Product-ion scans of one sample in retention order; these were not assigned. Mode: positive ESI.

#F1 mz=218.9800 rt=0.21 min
84.081 | 0.006; 84.960 | 0.006; 116.988 | 0.013; 134.999 | 0.035; 144.983 | 0.008; 153.009 | 0.010; 154.967 | 0.008; 162.994 | 0.038; 163.994 | 0.005; 172.978 | 0.051; 173.979 | 0.007; 182.962 | 0.015; 190.989 | 0.225; 191.989 | 0.030; 200.973 | 0.236; 201.974 | 0.033; 218.984 | 1.000

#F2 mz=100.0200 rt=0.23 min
56.965 | 0.026; 58.954 | 0.157; 58.998 | 0.634; 59.999 | 0.036; 72.045 | 0.024; 77.009 | 0.356; 78.009 | 0.020; 82.014 | 1.000; 83.015 | 0.046; 83.049 | 0.038; 95.019 | 0.049

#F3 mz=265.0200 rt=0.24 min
104.107 | 0.023; 112.896 | 1.000; 122.071 | 0.395; 122.925 | 0.048; 144.048 | 0.109

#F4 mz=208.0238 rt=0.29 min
147.025 | 0.061; 163.987 | 0.022; 166.002 | 0.422; 167.003 | 0.023; 181.997 | 0.042; 183.029 | 0.028; 184.012 | 1.000; 185.013 | 0.070; 190.013 | 0.046; 208.024 | 0.574

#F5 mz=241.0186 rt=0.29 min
74.024 | 0.032; 120.011 | 0.077; 122.027 | 0.032; 151.984 | 0.077; 155.991 | 0.069; 156.975 | 0.028; 161.052 | 0.066; 179.063 | 0.023; 180.986 | 0.084; 198.997 | 1.000; 199.998 | 0.078; 217.007 | 0.302; 218.008 | 0.028; 226.035 | 0.024; 241.019 | 0.020

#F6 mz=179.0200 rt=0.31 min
80.050 | 0.037; 100.036 | 0.074; 101.019 | 0.084; 108.045 | 0.031; 110.071 | 0.036; 118.046 | 0.313; 118.986 | 0.037; 119.030 | 0.245; 136.057 | 0.108; 136.996 | 0.414; 137.040 | 0.100; 143.041 | 0.099; 144.025 | 0.037; 147.025 | 0.054; 151.050 | 0.094; 155.007 | 0.441; 156.008 | 0.030; 156.975 | 0.108; 161.052 | 1.000; 162.037 | 0.053; 162.053 | 0.069; 174.985 | 0.066

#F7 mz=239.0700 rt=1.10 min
55.935 | 0.036; 78.078 | 0.033; 85.111 | 0.035; 139.022 | 0.052; 154.050 | 0.488; 163.087 | 0.217; 182.045 | 0.675; 193.060 | 1.000; 194.065 | 0.047; 221.057 | 0.046

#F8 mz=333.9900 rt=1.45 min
56.965 | 0.031; 84.081 | 0.027; 105.033 | 0.221; 106.037 | 0.023; 192.033 | 0.306; 210.043 | 0.393; 211.841 | 0.028; 215.796 | 0.021; 218.011 | 0.022; 228.054 | 0.030; 236.023 | 0.903; 237.026 | 0.043; 254.033 | 1.000; 255.037 | 0.026; 272.044 | 0.021; 293.045 | 0.073; 311.056 | 0.024; 333.991 | 0.132

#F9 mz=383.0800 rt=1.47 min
85.029 | 0.024; 105.033 | 0.023; 118.065 | 0.029; 162.055 | 0.228; 178.049 | 0.026; 190.050 | 0.032; 196.055 | 0.074; 206.045 | 0.229; 207.048 | 0.068; 208.061 | 0.066; 295.102 | 1.000; 296.105 | 0.105; 339.092 | 0.338; 383.081 | 0.311

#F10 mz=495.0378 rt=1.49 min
105.033 | 0.123; 192.033 | 0.356; 210.044 | 0.482; 218.012 | 0.075; 228.054 | 0.047; 236.023 | 1.000; 237.026 | 0.050; 254.033 | 0.885; 255.036 | 0.037; 327.101 | 0.146; 333.991 | 0.191; 345.115 | 0.029; 353.082 | 0.047; 397.070 | 0.449; 398.074 | 0.057; 415.079 | 0.106

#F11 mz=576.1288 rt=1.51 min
56.965 | 0.040; 175.209 | 0.024; 192.033 | 0.776; 193.037 | 0.036; 210.044 | 0.961; 218.013 | 0.093; 228.054 | 0.109; 236.023 | 1.000; 254.033 | 0.889; 255.037 | 0.031; 262.077 | 0.024; 272.045 | 0.027; 323.228 | 0.022; 327.102 | 0.316; 353.081 | 0.114; 371.090 | 0.035; 397.070 | 0.997; 398.075 | 0.141; 415.082 | 0.288; 533.816 | 0.025; 549.576 | 0.022; 561.801 | 0.024

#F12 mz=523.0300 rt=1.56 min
236.024 | 0.323; 238.038 | 0.112; 254.033 | 0.122; 264.017 | 1.000; 282.028 | 0.900; 425.064 | 0.403; 426.068 | 0.058

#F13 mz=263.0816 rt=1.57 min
70.066 | 0.022; 105.034 | 0.113; 109.101 | 0.027; 142.938 | 0.032; 164.920 | 0.036; 188.071 | 0.085; 196.055 | 0.677; 197.058 | 0.022; 235.087 | 0.038; 240.044 | 0.081; 263.081 | 1.000

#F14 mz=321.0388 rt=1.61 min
105.034 | 0.242; 122.086 | 0.046; 220.029 | 0.050; 238.040 | 0.071; 246.957 | 0.061; 248.094 | 0.074; 264.018 | 1.000; 274.076 | 0.052; 282.028 | 0.960

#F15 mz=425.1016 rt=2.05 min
62.002 | 0.029; 70.065 | 0.167; 84.044 | 0.038; 86.096 | 0.049; 90.090 | 0.037; 122.041 | 0.036; 128.973 | 0.135; 188.038 | 0.150; 206.049 | 1.000; 217.035 | 0.042; 224.059 | 0.315; 232.032 | 0.041; 250.039 | 0.926; 268.049 | 0.841; 285.765 | 0.036; 307.060 | 0.070; 337.121 | 0.152; 355.134 | 0.234; 381.113 | 0.060; 425.099 | 0.402

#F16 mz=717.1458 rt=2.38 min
64.901 | 0.056; 70.065 | 0.304; 71.097 | 0.059; 126.970 | 0.124; 140.075 | 0.064; 144.981 | 0.073; 170.976 | 0.073; 238.039 | 0.448; 242.155 | 0.067; 248.024 | 0.094; 262.039 | 0.137; 266.034 | 0.235; 276.948 | 0.065; 280.049 | 0.150; 290.033 | 0.444; 308.044 | 1.000; 308.365 | 0.072; 318.028 | 0.146; 336.039 | 0.819; 396.060 | 0.077; 502.242 | 0.077; 541.111 | 0.088

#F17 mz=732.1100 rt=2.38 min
86.096 | 0.080; 164.071 | 0.280; 276.019 | 0.057; 278.011 | 0.094; 364.381 | 0.055; 370.969 | 0.065; 379.036 | 0.090; 380.046 | 1.000; 381.053 | 0.245; 398.057 | 0.389; 504.321 | 0.056; 647.572 | 0.073

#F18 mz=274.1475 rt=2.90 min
71.050 | 0.086; 84.081 | 0.085; 93.070 | 0.089; 95.086 | 0.129; 107.086 | 0.127; 109.101 | 0.095; 121.028 | 0.131; 135.081 | 0.111; 135.116 | 0.105; 153.128 | 0.157; 167.089 | 0.189; 180.233 | 0.133; 194.196 | 0.107; 232.977 | 0.113; 263.214 | 0.110; 274.147 | 1.000

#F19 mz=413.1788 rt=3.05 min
64.913 | 0.060; 70.066 | 0.071; 85.029 | 0.069; 86.097 | 0.140; 90.921 | 0.059; 91.056 | 0.054; 251.127 | 0.113; 298.804 | 0.060; 381.763 | 0.061; 413.173 | 1.000

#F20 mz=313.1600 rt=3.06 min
81.070 | 0.061; 85.029 | 0.151; 118.081 | 0.063; 131.049 | 0.109; 137.094 | 0.060; 165.854 | 0.061; 281.046 | 0.121; 292.864 | 0.072; 313.161 | 1.000

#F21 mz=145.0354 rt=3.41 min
62.929 | 0.030; 78.997 | 0.023; 84.960 | 0.085; 97.007 | 0.061; 103.955 | 0.021; 104.009 | 0.038; 105.070 | 0.022; 117.070 | 0.040; 118.066 | 0.030; 120.965 | 0.031; 121.966 | 0.167; 122.019 | 1.000; 126.956 | 0.023

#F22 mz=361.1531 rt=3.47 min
56.965 | 0.047; 112.992 | 0.044; 115.007 | 0.053; 133.017 | 0.175; 151.028 | 0.038; 161.049 | 0.048; 161.132 | 0.027; 173.049 | 0.047; 189.044 | 0.025; 191.059 | 0.474; 198.127 | 0.027; 209.070 | 0.056; 219.090 | 0.037; 223.170 | 0.046; 229.075 | 0.042; 231.090 | 0.185; 249.101 | 0.286; 287.119 | 0.056; 289.132 | 0.375; 290.139 | 0.034; 307.142 | 0.221; 361.154 | 1.000

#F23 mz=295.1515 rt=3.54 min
61.044 | 0.037; 67.055 | 0.037; 67.882 | 0.032; 72.937 | 0.042; 118.131 | 0.039; 121.093 | 0.048; 123.116 | 0.036; 168.965 | 0.043; 295.151 | 1.000

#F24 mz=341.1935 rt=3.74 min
126.022 | 0.069; 187.148 | 0.224; 188.151 | 0.112; 218.918 | 0.055; 253.995 | 0.053; 302.188 | 0.060; 324.817 | 0.058; 341.194 | 1.000

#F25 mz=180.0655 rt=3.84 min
56.965 | 0.257; 57.935 | 0.066; 97.991 | 0.082; 98.961 | 0.074; 98.975 | 0.026; 111.044 | 0.022; 116.002 | 0.039; 116.972 | 1.000; 120.044 | 0.030; 125.060 | 0.027; 139.988 | 0.279; 148.962 | 0.156; 156.969 | 0.037; 171.978 | 0.054

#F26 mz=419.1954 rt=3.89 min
86.081 | 0.056; 146.146 | 0.065; 191.058 | 0.235; 231.091 | 0.101; 244.042 | 0.842; 249.101 | 0.235; 288.934 | 0.059; 289.131 | 0.284; 347.174 | 0.406; 419.196 | 1.000

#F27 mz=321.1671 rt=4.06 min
51.001 | 0.055; 62.982 | 0.109; 321.167 | 1.000

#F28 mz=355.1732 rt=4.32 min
51.969 | 0.057; 81.070 | 0.064; 119.108 | 0.077; 185.042 | 0.683; 355.173 | 1.000

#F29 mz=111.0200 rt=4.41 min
55.935 | 0.032; 69.934 | 0.145; 70.942 | 0.141; 70.958 | 0.372; 77.999 | 0.051; 78.999 | 0.023; 83.060 | 0.027; 87.004 | 0.163; 88.004 | 1.000; 88.952 | 0.044; 88.968 | 0.124; 89.002 | 0.149; 97.010 | 0.382; 98.007 | 0.053

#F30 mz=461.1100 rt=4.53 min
50.074 | 0.024; 107.018 | 0.029; 116.064 | 0.033; 122.909 | 0.026; 154.061 | 0.059; 155.069 | 0.050; 182.034 | 0.027; 199.063 | 0.150; 218.082 | 0.044; 227.057 | 0.056; 236.035 | 0.046; 242.082 | 0.062; 243.088 | 0.038; 246.076 | 0.049; 258.076 | 0.672; 275.080 | 0.035; 320.855 | 0.031; 373.857 | 0.031; 461.112 | 1.000

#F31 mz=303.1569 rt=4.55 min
70.098 | 0.056; 71.069 | 0.055; 72.040 | 0.076; 145.993 | 0.081; 149.107 | 0.072; 208.883 | 0.162; 226.894 | 0.477; 280.867 | 0.097; 303.156 | 1.000

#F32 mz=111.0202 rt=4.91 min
55.935 | 0.045; 69.934 | 0.093; 70.942 | 0.251; 70.958 | 0.296; 72.937 | 0.033; 77.999 | 0.180; 78.999 | 0.036; 87.004 | 0.833; 88.004 | 1.000; 88.952 | 0.091; 88.968 | 0.101; 89.002 | 0.178; 90.948 | 0.029; 96.009 | 0.060; 97.010 | 0.346; 98.007 | 0.085

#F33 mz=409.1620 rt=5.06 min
156.119 | 0.015; 235.143 | 0.017; 352.430 | 0.016; 409.162 | 1.000

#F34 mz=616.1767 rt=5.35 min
88.860 | 0.027; 457.672 | 0.033; 498.149 | 0.159; 557.162 | 0.508; 558.166 | 0.146; 616.177 | 1.000

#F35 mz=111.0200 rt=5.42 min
55.935 | 0.041; 69.934 | 0.062; 70.942 | 0.215; 70.958 | 0.227; 72.937 | 0.035; 77.999 | 0.195; 78.999 | 0.028; 87.004 | 1.000; 88.004 | 0.868; 88.952 | 0.072; 88.968 | 0.073; 89.002 | 0.153; 90.948 | 0.029; 96.009 | 0.072; 97.009 | 0.363; 98.007 | 0.056

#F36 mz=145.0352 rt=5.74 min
61.928 | 0.026; 62.929 | 0.143; 78.997 | 0.028; 84.960 | 0.072; 97.008 | 0.060; 103.956 | 0.076; 104.009 | 0.052; 120.965 | 0.077; 121.966 | 0.649; 122.019 | 1.000; 122.964 | 0.046; 145.035 | 0.024

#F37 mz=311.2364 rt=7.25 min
55.055 | 0.056; 67.054 | 0.038; 69.070 | 0.112; 81.070 | 0.128; 83.085 | 0.102; 93.069 | 0.063; 95.085 | 0.093; 97.101 | 0.055; 121.101 | 0.052; 135.116 | 0.086; 159.080 | 0.082; 171.115 | 0.038; 183.117 | 0.057; 185.131 | 0.039; 197.131 | 0.040; 199.148 | 0.059; 209.132 | 0.036; 213.162 | 0.066; 227.178 | 0.104; 267.209 | 0.079; 293.226 | 0.340; 311.234 | 1.000

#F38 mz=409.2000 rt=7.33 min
72.937 | 0.038; 255.067 | 0.021; 331.135 | 0.085; 333.151 | 0.250; 334.164 | 0.060; 335.166 | 1.000; 336.169 | 0.124; 409.204 | 0.040

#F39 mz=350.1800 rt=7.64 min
55.935 | 0.060; 68.073 | 0.040; 72.938 | 0.050; 90.948 | 0.060; 127.855 | 0.048; 130.935 | 0.047; 206.160 | 0.049; 217.126 | 0.053; 307.135 | 0.468; 308.145 | 0.090; 309.151 | 1.000; 310.155 | 0.080; 327.161 | 0.833; 342.371 | 0.053

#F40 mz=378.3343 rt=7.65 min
85.972 | 0.018; 281.995 | 0.018; 309.066 | 0.021; 310.894 | 0.020; 378.334 | 1.000

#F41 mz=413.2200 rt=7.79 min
131.000 | 0.338; 140.984 | 0.123; 143.000 | 0.163; 157.015 | 0.140; 166.985 | 0.156; 170.995 | 0.131; 171.032 | 0.114; 181.053 | 0.174; 183.031 | 0.108; 189.005 | 0.179; 195.068 | 0.198; 203.021 | 0.124; 205.000 | 0.161; 209.084 | 0.122; 217.036 | 0.117; 231.016 | 0.408; 241.037 | 0.135; 245.031 | 1.000; 259.048 | 0.615; 273.064 | 0.145; 338.185 | 0.324; 413.223 | 0.719

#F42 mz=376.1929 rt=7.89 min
55.935 | 0.026; 72.937 | 0.029; 237.057 | 0.029; 283.113 | 0.025; 331.135 | 0.070; 333.150 | 0.187; 334.166 | 0.081; 335.166 | 1.000; 336.170 | 0.125

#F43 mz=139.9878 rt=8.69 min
57.935 | 0.178; 72.937 | 0.034; 74.097 | 0.037; 98.961 | 0.084; 116.972 | 1.000; 139.988 | 0.043

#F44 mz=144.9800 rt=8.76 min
62.929 | 0.201; 103.956 | 0.126; 120.965 | 0.021; 121.966 | 1.000; 144.982 | 0.042

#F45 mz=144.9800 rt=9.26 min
62.929 | 0.196; 103.956 | 0.119; 121.966 | 1.000; 144.982 | 0.043

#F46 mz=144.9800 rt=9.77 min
62.929 | 0.191; 103.956 | 0.112; 120.965 | 0.026; 121.966 | 1.000; 144.982 | 0.036

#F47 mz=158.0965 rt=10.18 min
90.977 | 0.222; 102.091 | 0.055; 115.964 | 0.040; 117.960 | 0.049; 122.138 | 0.038; 134.068 | 0.035; 158.096 | 1.000

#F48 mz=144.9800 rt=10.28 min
62.929 | 0.195; 103.956 | 0.114; 121.966 | 1.000; 144.982 | 0.040

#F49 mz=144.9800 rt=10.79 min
62.929 | 0.200; 103.956 | 0.128; 121.966 | 1.000; 144.982 | 0.047

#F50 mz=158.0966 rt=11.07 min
90.977 | 0.344; 117.960 | 0.038; 158.097 | 1.000

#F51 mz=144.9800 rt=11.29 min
62.930 | 0.188; 103.956 | 0.114; 121.966 | 1.000; 144.982 | 0.040

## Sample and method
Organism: Mus musculus
Instrument: Q Exactive
Extract: methanol-water (1:1)
Sex: female
Method: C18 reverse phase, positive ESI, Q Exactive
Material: kidney
Dataset: ABX 3D Mouse Plates 17-21
MassIVE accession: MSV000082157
